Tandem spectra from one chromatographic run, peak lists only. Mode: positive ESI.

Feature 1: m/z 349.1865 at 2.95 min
349.182(999)
253.934(131)
110.071(125)
173.050(120)
232.936(116)
326.097(116)
236.883(107)
201.036(105)
141.050(104)
143.094(102)
222.136(102)
189.137(100)
207.014(98)
296.142(98)
90.974(96)
112.018(96)
93.074(94)
169.020(94)
269.923(94)
329.159(94)
267.103(91)
313.179(91)
151.048(87)
282.020(87)
180.101(85)
316.859(85)
139.088(84)
188.110(84)

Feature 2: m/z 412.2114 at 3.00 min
184.072(999)
124.997(245)
98.983(110)
225.043(107)
328.899(105)
253.085(104)
177.159(101)
136.072(99)
170.092(97)
104.111(96)
107.089(93)
185.080(93)
328.037(93)
158.077(91)
129.106(90)
166.060(90)
234.875(88)
110.070(83)
136.953(83)
221.057(83)
292.904(83)
109.098(80)
141.102(80)
382.143(80)
206.119(78)
396.110(78)
133.025(77)
155.002(77)

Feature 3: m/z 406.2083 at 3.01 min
404.229(999)
132.100(260)
104.105(227)
404.165(170)
120.086(160)
126.085(153)
312.383(153)
353.859(151)
276.140(145)
327.148(145)
360.183(143)
267.936(141)
296.087(141)
356.826(139)
200.106(136)
262.927(132)
398.351(130)
349.980(128)
395.267(126)
156.069(124)
137.104(120)
314.946(115)
107.966(113)
219.990(113)
247.095(111)
348.875(111)
198.123(109)
227.132(109)

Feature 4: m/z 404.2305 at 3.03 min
104.106(999)
132.098(416)
129.096(341)
404.233(308)
202.059(272)
273.078(239)
142.063(226)
325.139(223)
128.041(206)
213.067(203)
105.105(200)
230.942(200)
244.886(197)
363.067(197)
120.077(193)
305.037(193)
136.076(190)
255.926(190)
116.070(187)
146.061(180)
231.132(180)
288.909(180)
360.240(180)
131.072(177)
229.113(177)
171.062(174)
177.011(174)
245.088(174)

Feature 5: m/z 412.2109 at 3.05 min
184.074(999)
124.999(250)
407.214(230)
136.076(203)
252.130(198)
140.073(183)
278.160(170)
369.887(165)
349.712(158)
364.898(158)
364.350(155)
283.161(153)
175.157(145)
183.100(145)
318.950(140)
123.117(138)
341.245(138)
129.097(135)
181.048(135)
254.159(135)
185.098(133)
237.947(133)
316.148(133)
329.160(133)
112.085(130)
259.069(130)
324.866(130)
199.046(128)

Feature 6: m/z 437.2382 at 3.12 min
437.238(999)
294.955(113)
179.967(93)
348.366(92)
254.042(90)
366.420(90)
281.088(89)
254.943(87)
349.347(86)
136.079(83)
104.059(81)
116.038(81)
331.884(81)
349.120(81)
346.400(80)
346.078(77)
265.122(74)
373.882(74)
329.177(72)
167.080(71)
251.116(71)
371.117(69)
129.104(68)
403.132(68)
138.059(65)
209.948(65)
283.130(65)
284.133(65)

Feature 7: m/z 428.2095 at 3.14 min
184.072(999)
185.074(210)
332.188(200)
372.264(195)
254.194(183)
373.874(175)
356.661(167)
160.113(165)
207.113(162)
125.028(160)
195.126(155)
223.095(152)
322.853(152)
254.153(150)
264.870(147)
335.177(147)
166.055(145)
200.171(145)
395.133(145)
211.117(142)
308.918(142)
112.091(140)
188.069(137)
357.183(137)
150.040(134)
241.107(132)
202.070(129)
342.117(129)

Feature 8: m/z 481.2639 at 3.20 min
481.261(999)
385.144(110)
254.124(99)
349.001(97)
304.158(96)
120.080(95)
258.905(89)
129.100(85)
441.128(85)
194.118(83)
267.122(82)
169.089(81)
202.061(81)
211.022(81)
308.111(81)
378.158(78)
184.067(76)
265.096(72)
346.948(72)
390.191(72)
210.026(71)
185.089(68)
303.208(68)
263.078(66)
446.259(66)
182.930(65)
331.829(65)
171.109(64)

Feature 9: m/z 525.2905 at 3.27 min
525.286(999)
279.129(131)
134.094(120)
129.104(118)
345.145(116)
369.672(116)
450.709(114)
463.161(114)
188.913(112)
446.238(112)
411.732(108)
459.365(106)
189.088(102)
231.105(102)
318.874(102)
455.365(100)
132.101(98)
312.088(98)
262.149(96)
340.183(96)
255.127(93)
277.102(93)
358.143(93)
456.831(93)
313.182(89)
325.160(89)
295.208(87)
470.695(87)

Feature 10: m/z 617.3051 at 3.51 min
617.306(999)
159.094(448)
534.775(242)
486.737(234)
487.254(217)
543.280(217)
608.791(206)
428.023(169)
507.780(163)
614.314(163)
219.106(161)
465.499(146)
504.842(140)
508.776(140)
472.282(134)
508.278(134)
608.282(131)
499.255(127)
155.134(125)
184.073(125)
243.173(123)
473.654(123)
509.162(121)
597.338(119)
439.179(117)
478.239(117)
544.777(117)
290.173(115)

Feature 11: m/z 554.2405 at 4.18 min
277.181(999)
351.217(390)
249.186(355)
278.178(300)
351.154(166)
231.171(149)
364.210(145)
120.082(119)
401.822(119)
480.958(114)
137.130(111)
378.855(111)
374.995(109)
407.379(109)
161.130(107)
349.410(107)
279.170(106)
357.063(106)
180.109(99)
203.179(99)
235.098(99)
341.017(99)
382.123(99)
250.187(97)
382.228(95)
428.830(95)
278.213(93)
446.831(92)

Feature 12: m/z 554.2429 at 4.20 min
277.181(999)
351.215(755)
249.187(420)
364.206(389)
149.096(310)
137.062(259)
135.117(249)
205.196(211)
212.027(193)
153.076(186)
91.069(183)
287.899(170)
401.847(165)
387.402(163)
279.193(160)
98.978(158)
107.969(158)
145.101(155)
481.679(150)
276.996(147)
551.284(147)
139.076(145)
173.019(145)
331.011(142)
330.971(137)
352.225(137)
369.907(135)
278.184(132)

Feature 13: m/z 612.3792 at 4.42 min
594.375(999)
448.869(803)
477.111(666)
132.099(656)
500.526(637)
610.359(637)
308.176(617)
104.106(578)
159.077(578)
475.318(578)
551.794(568)
346.129(539)
451.069(529)
233.145(509)
416.860(509)
479.074(509)
107.087(500)
287.122(500)
393.208(500)
529.830(500)
139.045(490)
184.069(490)
434.860(490)
214.091(470)
373.168(470)
265.148(460)
271.049(451)
595.379(451)

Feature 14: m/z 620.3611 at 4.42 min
184.073(999)
425.194(190)
392.971(182)
510.370(173)
207.137(165)
388.126(165)
129.101(162)
197.127(162)
400.260(162)
427.039(162)
618.341(162)
163.113(159)
439.190(159)
211.085(150)
469.327(150)
104.107(148)
461.411(145)
419.383(142)
221.128(136)
353.166(136)
185.079(133)
265.077(133)
480.857(133)
401.272(128)
579.275(128)
270.918(125)
419.293(125)
325.232(119)

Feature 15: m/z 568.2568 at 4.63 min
277.179(999)
351.215(651)
249.183(246)
278.185(220)
383.245(212)
137.057(142)
384.246(137)
352.216(120)
231.177(76)
205.197(76)
135.115(75)
94.075(54)
250.189(54)
364.205(50)
217.055(48)
297.095(48)
373.848(46)
387.069(46)
566.347(46)
137.130(45)
221.182(45)
214.041(44)
311.112(44)
149.097(43)
161.096(43)
350.170(43)
165.033(43)
304.034(43)

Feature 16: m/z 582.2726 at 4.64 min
379.245(999)
305.213(487)
392.248(354)
498.275(262)
269.185(199)
219.133(196)
263.117(196)
151.071(190)
480.268(190)
260.217(187)
378.224(183)
137.063(177)
165.092(177)
161.137(174)
277.211(174)
104.110(171)
182.019(171)
193.086(171)
306.218(168)
125.061(164)
279.230(164)
184.062(161)
259.210(161)
326.914(161)
260.050(158)
280.158(158)
442.212(155)
123.040(152)

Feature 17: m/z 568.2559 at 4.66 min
277.178(999)
137.059(326)
351.222(312)
456.240(258)
383.244(249)
249.180(229)
133.066(206)
504.263(200)
304.843(198)
184.080(195)
476.230(195)
213.110(189)
265.106(186)
297.047(186)
351.114(177)
231.172(169)
363.193(169)
509.023(169)
173.015(166)
279.182(166)
352.227(163)
361.087(160)
508.235(157)
303.123(155)
370.051(155)
448.238(155)
104.106(146)
365.217(146)

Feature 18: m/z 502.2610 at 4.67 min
144.065(999)
341.189(770)
486.255(700)
342.190(574)
162.020(443)
164.155(322)
133.048(318)
459.694(318)
91.054(313)
195.121(308)
315.055(290)
95.085(280)
119.087(275)
180.171(275)
404.788(275)
98.059(271)
442.404(271)
153.021(266)
175.149(266)
188.042(261)
200.109(261)
225.070(261)
347.141(261)
308.170(257)
412.298(257)
415.152(257)
405.223(252)
468.230(243)

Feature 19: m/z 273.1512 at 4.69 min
244.130(999)
231.142(386)
235.121(366)
226.120(290)
253.137(288)
222.136(261)
99.987(258)
113.984(254)
159.115(235)
188.093(229)
147.117(220)
107.085(199)
152.941(192)
207.125(176)
159.080(171)
178.082(171)

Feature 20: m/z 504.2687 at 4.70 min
504.263(999)
502.460(260)
159.077(179)
353.087(172)
426.085(172)
108.088(167)
162.021(167)
387.068(160)
93.070(150)
299.105(145)
371.415(145)
465.227(145)
199.152(142)
179.048(137)
475.226(137)
349.428(133)
361.173(133)
190.022(130)
235.070(130)
298.162(130)
357.096(130)
157.043(128)
392.466(128)
435.187(128)
137.095(125)
221.093(125)
344.229(125)
345.200(125)

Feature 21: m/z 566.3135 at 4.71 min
184.073(999)
277.180(110)
351.218(101)
203.171(78)
278.181(69)
399.894(67)
169.051(65)
420.493(64)
183.911(59)
500.100(59)
220.103(58)
293.927(57)
237.168(55)
433.135(54)
453.181(54)
279.073(53)
461.492(53)
378.797(52)
469.867(52)
463.941(51)
132.106(48)
364.205(48)
219.097(46)
397.204(46)
406.997(46)
467.196(46)
505.262(46)
566.312(44)

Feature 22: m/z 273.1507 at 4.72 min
244.129(999)
107.083(990)
127.027(955)
255.209(894)
172.079(631)
222.136(622)
181.098(596)
216.038(587)
111.078(579)
161.957(579)
218.111(579)
211.987(570)
232.117(570)
204.075(561)
209.928(561)
108.993(552)
157.021(552)
197.107(552)
200.985(552)
210.869(552)
250.278(552)
250.927(535)
117.999(526)

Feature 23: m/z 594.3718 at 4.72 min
576.356(999)
577.354(603)
132.101(546)
104.107(521)
558.338(264)
578.360(253)
559.344(233)
178.105(180)
162.142(157)
179.103(157)
197.077(129)
416.223(129)
163.075(125)
476.655(125)
154.047(119)
321.171(118)
329.156(116)
176.096(114)
289.187(114)
550.234(114)
253.151(110)
374.267(108)
450.896(108)
387.231(106)
478.288(106)
484.311(104)
244.086(102)
376.190(102)

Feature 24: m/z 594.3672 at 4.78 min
104.105(999)
576.352(890)
578.357(521)
558.347(483)
132.102(431)
577.369(431)
496.927(341)
491.243(336)
459.353(308)
577.347(308)
184.073(298)
559.352(284)
109.101(279)
423.350(275)
176.096(270)
483.366(265)
134.057(260)
478.271(260)
417.234(251)
449.802(251)
131.078(232)
231.114(232)
573.104(232)
397.208(227)
575.338(227)
413.229(223)
123.117(218)
588.098(218)

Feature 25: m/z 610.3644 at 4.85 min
524.286(999)
132.100(212)
525.287(187)
526.295(186)
363.166(115)
104.105(112)
506.390(108)
307.168(105)
110.069(98)
289.986(91)
411.236(88)
452.549(81)
191.044(78)
486.477(78)
498.565(76)
240.125(75)
406.359(75)
493.313(75)
274.250(73)
506.259(73)
349.191(72)
416.228(72)
534.831(71)
444.340(69)
456.895(69)
137.130(68)
294.098(68)
333.924(68)

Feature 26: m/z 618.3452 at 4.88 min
184.073(999)
431.245(230)
268.024(204)
339.196(188)
144.079(183)
439.245(165)
97.073(160)
327.183(160)
107.046(152)
120.078(152)
303.197(152)
317.259(152)
136.069(146)
347.259(146)
364.145(144)
488.929(144)
314.105(139)
315.147(139)
228.176(133)
324.059(133)
185.074(131)
197.133(131)
432.244(131)
104.105(125)
173.124(125)
285.193(125)
526.030(125)
572.236(125)

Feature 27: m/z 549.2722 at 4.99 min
549.276(999)
184.078(392)
430.096(367)
427.924(323)
173.009(318)
412.880(318)
303.152(304)
399.162(304)
251.094(299)
323.032(294)
356.845(289)
372.913(284)
220.091(274)
99.051(269)
303.111(269)
392.033(269)
275.088(264)
456.057(260)
349.194(255)
185.070(250)
211.861(250)
267.991(245)
441.172(245)
437.099(240)
171.982(235)
202.067(230)
380.821(230)
232.047(225)

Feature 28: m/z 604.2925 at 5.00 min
184.074(999)
419.287(342)
155.105(306)
151.112(290)
177.128(257)
328.232(250)
137.097(243)
173.133(224)
185.072(214)
229.158(207)
401.268(200)
91.057(189)
165.066(174)
281.235(170)
217.126(165)
131.081(163)
322.096(160)
115.039(155)
119.089(151)
99.077(146)
201.121(146)
259.203(146)
145.104(144)
156.119(139)
215.141(139)
221.149(139)
339.175(139)
214.917(137)

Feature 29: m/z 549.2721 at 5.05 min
549.267(999)
359.129(335)
547.250(261)
131.083(174)
388.237(169)
379.172(158)
259.080(151)
184.075(143)
133.967(138)
157.093(138)
296.032(138)
379.924(138)
104.108(135)
153.995(135)
417.209(133)
156.037(130)
201.040(128)
346.218(128)
366.853(128)
387.205(125)
412.875(125)
187.115(123)
223.094(123)
419.375(123)
356.393(120)
320.928(118)
331.274(118)
358.124(118)

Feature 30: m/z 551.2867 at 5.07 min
551.283(999)
549.268(911)
262.137(115)
548.267(105)
385.860(102)
205.092(95)
451.928(93)
389.135(92)
129.983(90)
199.144(88)
245.229(88)
311.173(88)
403.696(88)
406.255(88)
493.288(88)
444.869(87)
430.906(85)
267.116(84)
425.023(84)
293.142(82)
431.981(82)
104.104(81)
233.070(81)
225.073(79)
391.214(79)
388.209(78)
536.338(74)
203.052(73)

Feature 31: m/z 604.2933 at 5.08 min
184.072(999)
104.109(244)
189.124(191)
138.144(172)
211.152(154)
419.288(146)
327.231(139)
274.877(135)
135.078(131)
175.114(127)
259.127(122)
122.099(120)
413.872(120)
247.168(118)
106.048(116)
212.168(116)
145.096(114)
403.284(112)
109.101(111)
173.028(111)
197.052(109)
242.042(109)
304.888(109)
144.089(107)
199.136(105)
401.283(105)
160.078(103)
230.156(101)

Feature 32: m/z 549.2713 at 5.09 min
549.264(999)
534.350(322)
425.359(199)
283.126(189)
376.855(171)
184.084(169)
359.131(161)
456.389(148)
499.014(146)
547.245(146)
145.104(143)
265.190(143)
334.889(138)
385.078(130)
417.194(130)
547.349(130)
132.099(128)
353.140(120)
185.019(118)
207.146(115)
392.187(115)
358.116(112)
227.123(107)
103.057(105)
107.969(105)
348.158(105)
157.096(100)
152.928(97)

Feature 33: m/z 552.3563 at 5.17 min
552.352(999)
534.344(882)
104.106(824)
132.101(528)
535.345(254)
184.072(175)
178.109(150)
536.340(147)
105.111(108)
362.217(81)
183.113(70)
191.100(67)
385.989(67)
127.036(65)
306.153(65)
309.160(65)
157.068(64)
171.117(64)
252.143(64)
206.148(62)
417.788(62)
97.032(58)
139.076(58)
401.197(58)
442.853(58)
146.103(57)
342.375(55)
107.971(54)

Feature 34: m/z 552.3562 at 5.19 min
104.106(999)
550.336(679)
132.100(621)
534.344(496)
552.354(427)
184.071(227)
535.345(223)
178.106(190)
525.000(84)
371.420(82)
173.153(81)
179.112(79)
363.181(72)
197.083(69)
264.129(68)
329.878(67)
267.093(66)
353.092(66)
132.126(62)
231.859(62)
323.190(62)
356.184(62)
416.373(62)
477.247(62)
109.101(61)
441.772(61)
165.084(60)
378.282(60)

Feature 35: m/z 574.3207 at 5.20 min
184.073(999)
443.833(223)
402.960(211)
293.181(208)
185.074(202)
447.656(190)
199.029(178)
107.083(169)
397.903(165)
439.087(160)
559.253(160)
210.118(156)
365.171(156)
458.232(156)
430.200(153)
572.723(153)
160.983(150)
395.225(150)
440.222(150)
506.829(150)
535.195(147)
115.035(144)
303.118(144)
342.098(141)
204.035(138)
487.852(138)
343.181(132)
355.189(132)

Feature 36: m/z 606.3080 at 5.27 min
184.073(999)
185.071(322)
423.255(263)
219.141(245)
444.676(245)
408.042(228)
297.177(224)
104.108(221)
213.176(217)
165.089(210)
396.812(207)
217.175(203)
289.126(203)
361.223(203)
202.070(200)
238.128(200)
514.370(200)
164.004(196)
403.280(196)
557.071(193)
165.128(186)
250.146(186)
435.147(186)
119.089(182)
133.034(182)
293.211(182)
241.141(179)
296.060(179)

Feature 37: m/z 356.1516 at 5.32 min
275.122(999)
228.055(653)
156.034(349)
313.146(334)
182.033(295)
147.027(280)
293.060(272)
237.062(257)
356.147(236)
168.031(232)
153.029(176)
131.001(172)
94.015(166)
127.030(162)
311.056(159)
297.068(155)
269.075(147)
296.126(147)
119.009(136)
123.022(136)
158.995(134)
161.026(134)
149.014(132)
156.981(132)
267.282(132)
331.174(130)
109.101(128)
203.101(128)

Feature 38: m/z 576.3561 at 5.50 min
576.356(999)
104.107(626)
560.357(260)
105.110(220)
132.099(201)
184.070(148)
203.104(126)
120.080(119)
176.086(119)
427.200(119)
135.080(117)
285.073(113)
347.201(113)
435.329(110)
183.000(104)
385.094(104)
133.105(102)
349.202(99)
391.269(97)
107.969(95)
450.216(95)
312.116(93)
469.807(93)
330.142(91)
401.165(91)
329.145(90)
475.983(90)
109.059(88)

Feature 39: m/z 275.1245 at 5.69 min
131.000(999)
156.036(393)
203.022(274)
147.027(251)
105.067(235)
133.099(232)
128.018(218)
194.935(212)
101.010(207)
161.062(204)
191.025(195)
219.016(195)
112.991(183)
109.022(179)
159.000(172)
93.069(167)
263.094(160)
217.037(156)
98.974(146)
149.010(142)
107.085(133)
144.984(132)
152.989(128)
117.020(125)
110.011(123)
156.160(123)
134.976(121)
95.083(119)

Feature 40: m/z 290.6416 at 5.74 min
184.073(999)
240.099(302)
162.946(246)
104.109(203)
125.000(197)
181.026(186)
112.990(176)
185.074(171)
166.065(152)
192.955(129)
175.951(120)
130.998(114)
258.049(114)
139.036(105)
230.072(103)
112.011(100)
178.027(99)
199.974(99)
196.051(97)
241.073(97)
167.039(94)
159.118(91)
202.048(91)
130.026(89)
140.019(89)
252.097(89)
99.983(86)
247.087(86)

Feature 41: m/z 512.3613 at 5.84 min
104.106(999)
512.357(780)
178.104(324)
457.235(321)
160.058(204)
185.130(202)
261.223(193)
180.150(181)
115.076(172)
135.113(161)
275.161(158)
289.177(158)
132.102(155)
195.141(152)
291.147(152)
175.105(149)
283.144(149)
133.107(143)
264.886(143)
348.823(143)
509.364(143)
163.165(140)
358.852(140)
181.005(134)
219.032(131)
229.197(131)
423.883(131)
251.132(129)

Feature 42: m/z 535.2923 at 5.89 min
535.287(999)
132.103(534)
104.107(511)
386.717(271)
263.166(233)
95.081(225)
386.897(217)
476.274(217)
361.908(214)
296.108(206)
227.054(202)
436.244(195)
359.251(191)
362.901(187)
107.967(183)
178.107(179)
184.073(179)
215.109(179)
258.070(179)
421.143(179)
381.234(175)
262.917(172)
364.670(172)
371.236(172)
532.924(168)
105.116(160)
310.154(160)
319.121(156)

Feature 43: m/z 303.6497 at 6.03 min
212.234(999)
102.849(586)
184.072(443)
91.054(439)
133.100(310)
185.090(293)
161.969(284)
135.919(280)
197.116(271)
120.088(267)
240.097(263)
131.083(258)
240.156(254)
258.080(254)
124.997(245)
167.087(245)
273.210(241)
211.137(237)
230.881(237)
199.116(233)
235.094(233)
147.116(228)
157.100(228)
118.075(224)
198.011(224)
247.878(224)
162.943(220)
274.181(220)

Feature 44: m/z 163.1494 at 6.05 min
135.104(999)
134.098(769)
145.072(214)
146.082(214)
119.059(198)
149.113(198)
148.108(194)
111.011(190)
136.111(186)
108.076(159)
101.948(155)
120.079(151)
110.061(95)

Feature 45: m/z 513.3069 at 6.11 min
513.303(999)
209.092(72)
248.895(70)
307.140(70)
98.980(69)
136.074(69)
147.110(69)
181.027(65)
289.126(63)
203.050(62)
267.139(62)
153.130(61)
184.068(61)
267.051(58)
466.986(56)
272.129(55)
382.836(55)
490.128(55)
206.923(53)
356.872(53)
265.171(52)
414.795(52)
107.081(51)
271.125(49)
291.062(49)
326.152(49)
204.053(48)
314.801(47)

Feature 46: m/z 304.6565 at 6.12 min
184.072(999)
240.101(881)
124.999(801)
131.001(384)
192.956(372)
185.077(361)
212.237(311)
136.932(292)
210.959(277)
255.026(277)
246.886(270)
181.033(266)
206.920(266)
239.101(254)
249.188(251)
137.032(247)
303.142(247)
190.962(243)
159.047(239)
234.083(239)
157.061(235)
104.108(232)
265.106(232)
162.946(228)
241.101(228)
126.004(220)
177.125(220)
131.079(216)

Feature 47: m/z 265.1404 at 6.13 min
98.984(999)
222.183(188)
181.949(143)
99.022(138)
140.042(130)
156.034(130)
189.006(130)
165.947(126)
158.995(121)
103.952(119)
178.090(119)
205.197(117)
180.957(115)
96.991(108)
172.931(108)
237.082(108)
242.918(108)
262.962(102)
234.052(93)
197.058(87)
202.914(87)
204.135(87)
263.124(87)
131.002(86)
135.082(86)
217.034(84)
237.935(80)
245.085(80)

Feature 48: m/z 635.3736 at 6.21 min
369.204(999)
370.207(324)
371.223(158)
289.152(135)
262.066(62)
369.279(60)
171.070(58)
300.147(52)
455.693(49)
104.102(48)
237.104(48)
331.211(46)
333.244(46)
558.238(46)
351.221(44)
300.125(43)
335.225(43)
539.269(43)
403.369(41)
463.034(41)
468.178(41)
550.250(40)
276.093(40)
385.231(40)
340.232(39)
117.070(38)
184.074(38)
433.252(38)

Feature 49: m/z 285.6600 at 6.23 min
184.069(999)
240.098(320)
112.991(289)
243.130(286)
169.085(192)
125.001(190)
255.023(190)
180.957(179)
157.018(176)
198.968(176)
169.020(168)
210.961(168)
262.927(166)
281.927(163)
158.045(160)
171.114(160)
145.099(158)
107.092(155)
118.920(155)
226.898(155)
251.195(155)
266.294(155)
121.103(147)
159.055(147)
228.982(147)
130.996(144)
147.086(142)
181.102(139)

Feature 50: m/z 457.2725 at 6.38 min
417.237(999)
176.995(145)
418.245(107)
147.078(101)
223.021(95)
139.053(94)
333.165(92)
104.112(90)
296.149(88)
210.089(87)
272.897(87)
184.068(86)
220.023(86)
414.203(83)
275.048(82)
263.120(80)
417.300(80)
191.144(78)
192.953(76)
239.084(75)
266.284(75)
284.284(74)
169.048(72)
132.088(71)
406.283(71)
253.154(70)
316.127(70)
373.894(70)

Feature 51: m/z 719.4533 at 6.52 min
371.216(999)
372.220(144)
373.226(100)
631.021(74)
265.187(71)
369.202(67)
717.365(67)
654.492(65)
501.766(61)
410.200(60)
490.282(59)
370.182(58)
589.204(58)
589.383(57)
243.943(55)
290.115(55)
371.101(55)
388.213(54)
485.850(54)
219.091(53)
506.377(53)
321.143(52)
715.512(52)
333.143(51)
420.252(51)
472.827(51)
487.171(51)
351.146(50)

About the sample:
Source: Acropora yongei
Mass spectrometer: maXis
Extract: 70% methanol
Method: C18 UPLC, positive ESI, maXis Q-TOF
Material: coral tissue extract
Data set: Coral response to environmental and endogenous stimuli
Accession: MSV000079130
